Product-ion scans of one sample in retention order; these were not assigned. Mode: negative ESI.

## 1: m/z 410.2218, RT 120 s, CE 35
[70.9457,70]
[72.9428,68]
[87.9723,72]
[89.9691,36]
[108.9192,17]
[110.8986,15]
[123.9489,28]
[125.9457,36]
[126.8776,14]
[127.9428,14]
[140.9756,62]
[142.9723,100]
[144.9695,39]
[195.9754,26]

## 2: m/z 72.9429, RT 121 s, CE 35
[54.4579,90]
[54.8195,96]
[58.7980,90]
[59.0147,85]
[68.6640,100]

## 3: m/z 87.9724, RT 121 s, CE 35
[55.7877,100]
[60.7728,85]
[60.7959,80]
[61.3163,100]
[67.6681,94]
[70.6438,83]
[84.0582,83]

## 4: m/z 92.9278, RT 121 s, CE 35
[55.4974,58]
[64.1394,58]
[65.0139,68]
[69.0142,51]
[92.9276,100]

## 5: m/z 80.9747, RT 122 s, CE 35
[53.5655,86]
[66.9430,100]
[73.6474,85]
[74.3600,80]
[75.3900,82]

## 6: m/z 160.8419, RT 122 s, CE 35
[66.0252,17]
[71.0134,44]
[72.8846,19]
[81.9818,17]
[81.9848,20]
[99.0082,54]
[160.8417,100]

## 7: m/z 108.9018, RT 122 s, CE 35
[64.0675,16]
[75.6255,15]
[100.3383,16]
[108.9016,100]

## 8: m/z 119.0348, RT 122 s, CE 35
[59.0135,100]

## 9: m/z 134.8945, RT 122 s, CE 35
[67.0749,4]
[67.9940,3]
[99.9254,40]
[134.8942,100]

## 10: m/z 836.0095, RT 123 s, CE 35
[70.9457,89]
[72.9426,51]
[87.9722,65]
[89.9690,42]
[123.9489,61]
[140.9755,100]
[142.9725,63]
[193.9786,34]
[195.9756,57]
[354.9856,35]
[406.9893,27]
[407.9886,39]
[461.6583,31]
[462.9884,47]

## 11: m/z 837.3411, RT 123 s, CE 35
[70.9457,96]
[72.9428,54]
[87.9722,100]
[123.9490,62]
[125.9456,41]
[140.9752,79]
[142.9725,94]
[195.9758,58]
[407.9884,32]
[408.9875,41]
[409.9855,32]
[445.9870,34]
[462.9889,56]
[481.3220,33]

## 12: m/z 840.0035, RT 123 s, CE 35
[70.9457,100]
[72.9426,57]
[87.9721,60]
[89.9691,74]
[123.9485,42]
[125.9458,52]
[140.9753,49]
[142.9725,99]
[144.9693,48]
[195.9758,42]
[197.9726,43]
[411.9862,44]
[464.9849,42]
[482.6535,43]

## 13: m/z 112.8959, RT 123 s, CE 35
[68.0866,16]
[68.9954,100]
[78.9292,14]
[91.1897,14]

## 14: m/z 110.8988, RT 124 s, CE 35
[59.7252,21]
[61.1939,23]
[61.2752,23]
[71.1848,21]
[78.4405,24]
[80.5390,20]
[89.4729,23]
[110.8986,100]

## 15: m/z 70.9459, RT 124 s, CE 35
[50.2462,94]
[50.6637,91]
[53.7112,95]
[55.4404,97]
[56.4747,93]
[58.4447,100]
[58.8920,98]
[59.5670,93]
[59.5688,100]
[60.4969,95]
[64.8229,96]
[66.3551,97]
[67.6989,98]
[68.7420,98]

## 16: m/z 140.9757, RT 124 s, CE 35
[59.0135,91]
[60.0349,16]
[70.0060,13]
[70.9457,100]
[118.1171,12]

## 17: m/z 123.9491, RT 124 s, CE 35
[53.1069,86]
[70.0718,88]
[87.3081,83]
[88.5865,92]
[93.1575,100]
[106.8048,93]
[117.3023,83]

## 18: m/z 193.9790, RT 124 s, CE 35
[70.9457,100]
[74.9635,4]
[87.9723,22]
[109.8675,4]
[124.0813,5]
[150.0595,4]
[158.0059,4]
[158.0822,4]
[179.8882,4]

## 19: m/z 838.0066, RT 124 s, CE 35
[70.9457,91]
[72.9428,84]
[87.9721,90]
[89.9692,43]
[123.9489,54]
[125.9459,60]
[140.9754,96]
[142.9724,100]
[195.9759,52]
[301.9825,39]
[303.9793,43]
[409.9841,51]
[462.9886,74]
[481.3203,49]

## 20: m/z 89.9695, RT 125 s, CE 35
[58.0915,96]
[61.5866,92]
[62.2769,97]
[72.9425,95]
[80.4646,100]
[88.0534,93]

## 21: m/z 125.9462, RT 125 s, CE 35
[63.0810,47]
[68.9954,100]
[73.8844,43]
[86.0941,51]

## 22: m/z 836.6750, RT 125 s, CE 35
[70.9457,100]
[72.9428,47]
[87.9723,85]
[89.9692,48]
[123.9486,40]
[125.9457,38]
[140.9754,94]
[142.9724,89]
[193.9786,52]
[195.9756,65]
[301.9824,29]
[354.9856,49]
[355.9844,28]
[426.9872,33]

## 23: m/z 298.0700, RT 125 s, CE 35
[75.8749,64]
[89.9866,66]
[93.9751,62]
[125.9037,70]
[134.8436,64]
[149.9818,73]
[150.0004,73]
[163.0539,82]
[163.9437,76]
[167.8362,69]
[183.0119,100]

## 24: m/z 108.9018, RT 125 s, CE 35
[50.5563,16]
[68.8146,18]
[99.4884,15]
[99.6186,17]
[103.9636,20]
[108.9016,100]

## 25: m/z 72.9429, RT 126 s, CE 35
[50.5948,84]
[57.2231,82]
[71.1438,100]

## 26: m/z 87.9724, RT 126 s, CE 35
[50.0775,86]
[69.0430,91]
[70.9915,83]
[71.0230,96]
[79.9109,100]

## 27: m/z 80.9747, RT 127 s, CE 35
[50.5815,85]
[54.4825,94]
[57.6352,100]
[69.5964,96]

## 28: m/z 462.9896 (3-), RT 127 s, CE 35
[70.9457,35]
[72.9426,21]
[87.9722,40]
[89.9691,31]
[123.9489,43]
[125.9460,41]
[140.9754,100]
[142.9725,100]
[144.9696,33]
[193.9790,44]
[195.9758,57]
[197.9724,20]
[246.9821,15]
[248.9786,25]

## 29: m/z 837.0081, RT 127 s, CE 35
[70.9457,90]
[72.9427,53]
[87.9722,67]
[89.9694,48]
[123.9491,56]
[125.9460,46]
[140.9755,100]
[142.9724,84]
[193.9787,43]
[195.9760,41]
[301.9825,33]
[356.9825,34]
[409.9870,40]
[462.9887,48]

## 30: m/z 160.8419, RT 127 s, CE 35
[71.0133,62]
[84.9452,17]
[99.0083,39]
[160.8414,100]

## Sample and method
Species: Vibrio cholerae
Acquired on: Thermo Fusion Orbitrap
Material: bacterial cells
Method: hilic neg
Strain: N16961 background
Sample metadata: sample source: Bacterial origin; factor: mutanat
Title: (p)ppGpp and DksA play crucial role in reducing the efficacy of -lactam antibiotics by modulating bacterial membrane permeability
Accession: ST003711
